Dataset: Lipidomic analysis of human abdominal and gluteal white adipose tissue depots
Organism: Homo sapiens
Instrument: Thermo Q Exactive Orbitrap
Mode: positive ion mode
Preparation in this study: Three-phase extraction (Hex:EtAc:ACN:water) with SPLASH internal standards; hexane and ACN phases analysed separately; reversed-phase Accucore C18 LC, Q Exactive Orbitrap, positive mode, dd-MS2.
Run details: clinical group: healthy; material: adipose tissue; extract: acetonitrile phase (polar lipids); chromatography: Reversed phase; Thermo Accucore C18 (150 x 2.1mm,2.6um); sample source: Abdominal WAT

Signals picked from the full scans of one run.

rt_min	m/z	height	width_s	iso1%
31.37	480.8416	2.8e5	464	-
31.37	333.3004	9.4e4	1086	-
31.41	336.1292	3.3e5	821	-
31.41	312.3266	1.6e5	1304	-
31.46	864.7660	2.8e5	1221	57
31.46	429.2619	1.8e5	340	-
31.46	385.2354	1.4e5	592	-
31.46	684.6142	6.2e4	19	-
31.50	275.2586	1.7e5	784	-
31.50	305.1731	7.4e4	125	-
31.50	369.2641	6.7e4	34	-
31.50	531.4096	6.5e4	19	-
31.55	614.8198	3.6e5	308	-
31.55	439.8726	1.1e5	941	-
31.55	269.1368	8.1e4	69	-
31.55	267.2323	6.9e4	66	-
31.55	437.3467	5.9e4	21	-
31.59	348.9907	2.1e5	595	-
31.59	527.4357	1.4e5	1256	-
31.59	740.7660	1.1e5	319	-
31.59	362.2267	5.7e4	27	-
31.63	450.8966	1.1e5	255	-
31.63	687.2030	6.6e4	34	-
31.63	328.2571	6.3e4	13	-
31.68	752.7918	1.6e5	247	-
31.68	500.3959	6.8e4	37	-
31.72	820.7797	1.3e5	231	-
31.72	299.2222	8.9e4	1165	-
31.72	426.2189	8.7e4	191	-
31.72	907.7796	7.8e4	69	-
31.72	902.8185	7.5e4	40	-
31.72	352.9844	7.2e4	220	-
31.72	341.0943	6.9e4	37	-
31.72	271.1158	6.5e4	74	-
31.77	352.2468	6.8e4	34	-
31.77	586.8717	6.5e4	53	-
31.77	333.3351	6.3e4	13	-
31.77	413.2385	5.9e4	72	-
31.77	476.9049	5.8e4	21	-
31.81	478.8448	4.3e5	478	-
31.81	350.9877	1.9e5	565	-
31.81	674.7755	1.1e5	411	-
31.81	335.2566	7.1e4	56	-
31.81	546.9158	6.6e4	24	-
31.85	665.4617	8.5e4	557	-
31.85	383.3163	8.4e4	305	-
31.85	459.3032	7.9e4	111	-
31.85	497.8320	7.1e4	37	-
31.90	425.2157	3.2e5	1035	-
31.90	682.8072	3.0e5	266	-
31.90	325.2008	8.8e4	571	-
31.90	688.5227	6.8e4	19	-
31.90	614.9036	6.6e4	50	-
31.90	363.1723	6.0e4	24	-
31.90	310.2378	5.6e4	24	-
31.94	469.3300	2.4e5	731	-
31.94	892.7968	1.7e5	1116	-
31.94	273.2623	1.2e5	1304	-
31.94	308.2801	1.1e5	1191	-
31.94	808.7531	7.1e4	88	-
31.94	353.2307	6.9e4	48	-
31.94	558.4374	6.8e4	40	-
31.99	546.8324	4.3e5	350	-
31.99	855.7425	7.6e4	53	-
31.99	643.8362	6.4e4	48	-
32.03	410.8571	5.2e5	531	-
32.03	267.1583	1.0e5	709	-
32.03	513.4201	9.9e4	1178	-
32.03	367.2468	7.5e4	98	-
32.03	565.8197	6.3e4	24	-
32.03	329.1594	6.0e4	19	-
32.08	354.8950	4.1e5	324	-
32.08	328.0820	2.6e5	685	-
32.08	291.2535	1.9e5	1078	-
32.08	552.1980	1.2e5	943	-
32.08	420.9689	1.1e5	281	-
32.08	631.8101	9.9e4	696	-
32.08	497.4253	8.8e4	978	-
32.08	532.9001	7.5e4	40	-
32.08	660.2917	6.8e4	42	-
32.08	357.2041	5.8e4	21	-
32.08	675.4160	5.6e4	27	-
32.12	818.7823	1.8e5	228	-
32.12	488.9568	1.6e5	247	-
32.12	432.3328	1.0e5	1331	-
32.12	736.8623	7.5e4	21	-
32.16	349.0606	2.5e5	669	-
32.16	391.1078	1.8e5	666	-
32.16	615.4868	8.2e4	143	-
32.16	724.6099	7.5e4	151	-
32.16	305.1732	7.3e4	48	-
32.21	267.1724	1.6e5	1312	-
32.21	886.7695	1.5e5	196	-
32.21	299.1475	8.1e4	281	-
32.21	846.4867	7.8e4	37	-
32.21	523.4733	7.2e4	149	-
32.25	750.7948	2.4e5	234	-
32.25	616.8169	2.3e5	289	-
32.25	633.8074	7.6e4	35	-
32.25	699.5970	6.5e4	19	-
32.30	422.8826	5.6e5	282	-
32.30	478.9281	9.8e4	289	-
32.30	810.7517	8.2e4	135	-
32.30	531.4093	6.7e4	35	-
32.30	436.8590	6.0e4	19	-
32.34	658.5113	1.6e5	1307	-
32.34	556.9443	1.2e5	239	-
32.34	954.7572	1.1e5	191	-
32.34	293.1736	1.1e5	483	-
32.34	453.3988	8.4e4	170	-
32.34	373.2956	7.4e4	35	-
32.39	641.8389	2.2e5	287	-
32.39	553.4608	1.6e5	539	-
32.39	1022.7446	8.8e4	106	-
32.39	478.1792	8.7e4	448	-
32.39	956.7547	8.5e4	127	-
32.39	263.1647	8.1e4	690	-
32.39	260.9494	7.8e4	271	-
32.43	252.9977	2.1e5	515	-
32.43	385.1548	1.9e5	319	-
32.47	437.8761	3.3e5	1075	-
32.47	573.8513	2.5e5	959	-
32.47	442.3021	2.1e5	706	-
32.47	709.8263	1.8e5	250	-
32.47	270.2796	1.5e5	456	-
32.47	253.1804	1.3e5	792	-
32.47	269.2480	1.2e5	1277	-
32.47	507.8603	9.2e4	776	-
32.47	439.1513	7.5e4	11	-
32.47	672.5267	6.4e4	24	-
32.52	394.3024	2.4e5	981	-
32.52	866.7807	2.2e5	1078	-
32.52	311.9296	1.8e5	1178	-
32.52	777.8138	1.5e5	231	-
32.52	845.8013	1.3e5	162	-
32.52	862.7510	1.3e5	1132	-
32.52	913.7874	1.1e5	178	-
32.52	283.2269	8.7e4	1124	-
32.52	904.7626	8.1e4	53	-
32.52	518.8844	8.0e4	151	-
32.52	981.7752	7.1e4	24	-
32.52	586.8716	6.8e4	16	-
32.56	828.8111	5.9e5	101	20
32.56	583.8803	5.5e5	82	-
32.56	259.1330	5.1e5	197	-
32.56	379.9173	4.6e5	260	-
32.56	651.8678	4.3e5	35	-
32.56	558.8581	3.7e5	244	-
32.56	340.3580	2.3e5	390	-
32.56	417.3463	2.3e5	228	-
32.56	281.1743	1.7e5	1250	-
32.56	294.2409	1.6e5	67	-
32.56	342.3737	1.5e5	467	-
32.56	311.2574	1.4e5	1081	-
32.56	623.3051	1.1e5	183	-
32.56	839.7537	7.8e4	167	-
32.56	362.2265	7.4e4	19	-
32.61	451.2313	6.2e5	210	30
32.61	423.1998	5.9e5	279	22
32.61	1008.8093	5.4e5	11	-
32.61	896.7975	5.0e5	27	-
32.61	1076.7963	4.8e5	11	-
32.61	365.1059	4.7e5	13	-
32.61	299.1107	4.6e5	292	-
32.61	805.3470	4.3e5	8	-
32.61	719.8550	4.1e5	21	-
32.61	365.2778	3.9e5	13	-
32.61	474.9410	3.9e5	16	-
32.61	596.9001	3.8e5	13	-
32.61	873.3354	3.7e5	11	-
32.61	964.7856	3.7e5	29	-
32.61	787.8421	3.6e5	13	-
32.61	765.8374	3.5e5	11	-
32.61	839.3416	3.4e5	8	-
32.61	833.8254	3.3e5	8	-
32.61	1032.7732	3.1e5	13	-
32.61	923.8167	3.1e5	11	-
32.61	542.9287	3.1e5	16	-
32.61	799.8315	2.9e5	11	-
32.61	343.2958	2.9e5	1412	-
32.61	731.8439	2.9e5	11	-
32.61	610.9162	2.9e5	11	-
32.61	855.8296	2.9e5	13	-
32.61	384.2081	2.8e5	22	-
32.61	901.8126	2.6e5	8	50
32.61	406.9533	2.4e5	16	-
32.61	800.8624	2.4e5	11	-
32.61	991.8043	2.2e5	13	-
32.61	847.3330	2.1e5	11	-
32.61	746.8907	2.1e5	13	-
32.61	1100.7595	2.1e5	13	-
32.61	304.1548	1.9e5	361	-
32.61	678.9030	1.7e5	16	-
32.61	271.1888	1.6e5	24	-
32.61	966.7830	1.6e5	13	-
32.61	261.1111	1.6e5	32	-
32.61	898.7960	1.5e5	77	-
32.61	479.2628	1.4e5	268	-
32.61	651.3362	1.2e5	228	-
32.61	457.2758	1.2e5	154	-
32.61	289.1783	1.2e5	316	-
32.61	303.1583	1.0e5	244	-
32.61	319.2251	9.5e4	664	-
32.61	724.6099	7.9e4	22	-
32.65	582.8635	6.1e5	11	-
32.65	273.1678	6.0e5	43	18
32.65	460.9251	5.9e5	13	-
32.65	650.8511	5.8e5	11	-
32.65	718.8387	5.7e5	11	-
32.65	786.8265	5.0e5	11	-
32.65	528.9130	4.5e5	13	-
32.65	351.0999	4.0e5	24	19
32.65	854.8135	3.6e5	8	-
32.65	880.8209	3.4e5	16	-
32.65	664.8874	3.3e5	13	-
32.65	392.9375	2.8e5	13	-
32.65	812.8328	2.7e5	8	-
32.65	259.1521	2.6e5	27	-
32.65	732.8752	2.5e5	13	-
32.65	990.7879	2.5e5	8	-
32.65	310.9133	2.4e5	8	-
32.65	922.8020	2.4e5	11	-
32.65	317.1153	2.1e5	13	-
32.65	255.9785	1.9e5	14	-
32.65	1058.7754	1.9e5	8	-
32.65	257.1367	1.8e5	32	-
32.65	868.8528	1.8e5	11	-
32.65	814.8784	1.8e5	11	-
32.65	881.3263	1.8e5	11	-
32.65	459.9411	1.3e5	11	-
32.65	315.1787	1.2e5	45	-
32.65	261.1313	1.2e5	14	-
32.65	331.2099	1.0e5	16	-
32.70	708.8214	6.1e5	14	-
32.70	776.8086	5.4e5	14	-
32.70	272.9450	5.3e5	27	-
32.70	844.7961	4.2e5	11	-
32.70	912.7839	3.8e5	11	-
32.70	340.9325	2.6e5	24	-
32.70	399.1788	2.5e5	16	-
32.70	980.7711	2.4e5	11	-
32.70	544.8957	2.1e5	22	-
32.70	807.8229	2.0e5	11	-
32.70	1048.7589	1.9e5	11	-
32.70	773.8296	1.8e5	11	-
32.70	1116.7460	1.4e5	11	-
32.70	909.8033	1.4e5	16	-
32.70	255.2199	1.1e5	14	-
32.70	439.1738	8.5e4	11	-
32.70	346.0100	8.5e4	14	-
32.70	467.2054	7.2e4	14	-
32.74	408.9204	3.1e5	24	-
32.74	476.9082	2.4e5	22	-
32.74	612.8831	1.7e5	16	-
32.74	680.8703	1.5e5	16	-
32.74	748.8575	1.3e5	14	-
32.74	884.8325	9.1e4	14	-
32.74	258.1108	7.5e4	16	-
32.79	816.8448	1.2e5	14	-
32.79	292.1719	1.1e5	16	-
32.79	252.1602	8.7e4	38	-
32.79	310.1825	3.9e4	14	-
32.83	714.7785	1.0e5	16	-
32.83	646.7899	1.0e5	16	-
32.83	686.8271	8.3e4	16	-
32.83	782.7669	8.2e4	11	-
32.83	754.8134	7.4e4	14	-
32.83	822.8009	6.3e4	11	-
32.83	252.1238	6.0e4	27	-
32.83	764.8345	4.5e4	11	-
32.83	629.4010	4.1e4	30	-
32.83	594.7778	3.1e4	11	-
32.88	374.8402	2.3e5	19	-
32.88	442.8280	2.0e5	22	-
32.88	510.8159	1.8e5	19	-
32.88	414.8775	1.5e5	22	-
32.88	578.8037	1.4e5	19	-
32.88	482.8651	1.4e5	19	-
32.88	550.8527	1.3e5	19	-
32.88	560.8727	1.1e5	24	-
32.88	618.8402	9.8e4	16	-
32.88	628.8604	7.0e4	22	-
32.88	702.8051	6.7e4	16	-
32.88	556.8095	5.8e4	16	-
32.88	584.7606	4.5e4	11	-
32.88	255.0637	4.5e4	19	-
32.88	647.0107	4.4e4	41	-
32.88	770.7934	4.3e4	11	-
32.88	760.7691	4.3e4	11	-
32.88	620.5951	3.7e4	16	-
32.88	692.7837	3.7e4	11	-
32.88	416.8739	3.2e4	11	-
32.88	647.2109	2.8e4	19	-
32.92	306.8525	3.5e5	24	-
32.92	284.8706	2.6e5	27	-
32.92	346.8894	1.8e5	24	-
32.92	492.8856	1.4e5	22	-
32.92	254.1394	1.2e5	35	-
32.92	634.8174	8.6e4	16	-
32.92	448.7846	7.4e4	16	-
32.92	488.8219	6.4e4	16	-
32.92	516.7728	6.1e4	14	-
32.92	322.8265	5.7e4	19	-
32.92	664.8222	5.4e4	33	-
32.92	630.4014	5.2e4	87	-
32.92	624.7963	5.0e4	14	-
32.92	691.2377	4.7e4	11	-
32.92	699.8419	4.6e4	27	-
32.92	638.4067	4.1e4	30	-
32.92	608.2208	3.7e4	74	121
32.92	656.0162	3.4e4	25	-
32.92	682.4326	3.3e4	33	-
32.92	390.8142	3.2e4	11	-
32.92	710.5950	3.1e4	22	-
32.92	388.3065	2.6e4	93	-
32.92	344.2804	2.3e4	27	-
32.92	342.3100	2.2e4	16	-
32.97	278.9016	1.6e5	35	15
32.97	498.8424	1.4e5	22	-
32.97	566.8299	1.0e5	19	-
32.97	426.8024	9.5e4	19	-
32.97	420.8346	8.3e4	19	-
32.97	640.7742	5.2e4	16	-
32.97	601.0504	4.2e4	38	-
32.97	586.2079	3.7e4	46	-
32.97	708.7615	3.4e4	11	-
32.97	593.7129	3.3e4	49	-
32.97	528.8571	3.0e4	11	-
32.97	271.1173	2.4e4	25	-
33.01	262.8887	2.1e5	38	-
33.01	430.8546	1.8e5	30	-
33.01	404.8204	1.2e5	25	-
33.01	352.8459	1.1e5	25	-
33.01	382.8382	9.8e4	30	-
33.01	504.7991	8.9e4	22	-
33.01	470.8919	8.9e4	35	-
33.01	572.7865	7.0e4	16	-
33.01	538.8789	6.0e4	27	-
33.01	612.8230	5.4e4	22	-
33.01	615.7262	4.8e4	30	-
33.01	578.7430	4.7e4	16	-
33.01	615.5584	4.6e4	38	-
33.01	682.2322	4.3e4	25	-
33.01	726.4590	4.2e4	30	-
33.01	606.8668	4.1e4	19	-
33.01	637.7387	4.0e4	58	-
33.01	680.8108	3.7e4	14	-
33.01	673.4270	3.7e4	35	-
33.01	735.0638	3.3e4	22	-
33.01	524.7727	3.0e4	11	-
33.01	686.7664	2.9e4	11	-
33.01	584.6985	2.9e4	14	-
33.01	386.9261	2.9e4	16	-
33.01	318.9384	2.9e4	11	-
33.01	514.8163	2.8e4	11	-
33.06	436.8111	1.2e5	27	-
33.06	544.8360	7.0e4	25	-
33.06	330.8636	5.9e4	27	-
33.06	482.8054	5.5e4	30	-
33.06	550.7922	4.8e4	22	-
33.06	510.7555	4.8e4	22	-
33.06	270.9718	4.7e4	38	-
33.06	696.7884	3.9e4	14	-
33.06	618.7792	3.9e4	19	-
33.06	644.9093	3.3e4	19	-
33.06	446.8285	3.3e4	22	-
33.06	717.6534	3.2e4	22	-
33.06	652.2470	3.1e4	27	-
33.06	700.0427	3.0e4	44	-
33.06	460.8707	2.9e4	11	-
33.06	488.7732	2.8e4	14	-
33.06	440.8723	2.6e4	25	-
33.06	372.8842	2.2e4	19	-
33.10	402.9036	1.2e5	66	-
33.10	476.8487	9.3e4	30	-
33.10	566.7698	5.0e4	41	-
33.10	414.8177	4.1e4	30	-
33.10	593.3789	3.6e4	30	-
33.10	637.5720	3.3e4	49	-
33.10	562.7166	3.1e4	19	-
33.10	586.4706	2.4e4	77	-
33.10	322.9341	2.4e4	11	-
33.10	668.5486	2.2e4	22	-
33.15	408.8610	8.7e4	33	-
33.15	420.7846	7.5e4	49	-
33.15	540.7345	3.9e4	22	-
33.15	630.5659	3.4e4	66	-
33.15	634.7578	3.3e4	25	-
33.15	420.9014	2.9e4	27	-
33.15	600.8502	2.8e4	38	-
33.15	608.0541	2.8e4	16	-
33.15	622.7288	2.5e4	27	-
33.19	358.8829	3.6e4	47	-
33.19	518.7522	2.8e4	11	-
33.19	674.7926	2.7e4	30	-
33.19	340.8734	2.2e4	25	-
33.24	334.9157	1.3e5	74	17
33.24	398.8027	6.0e4	58	-
33.24	326.9859	5.5e4	66	-
33.24	400.9300	4.3e4	47	-
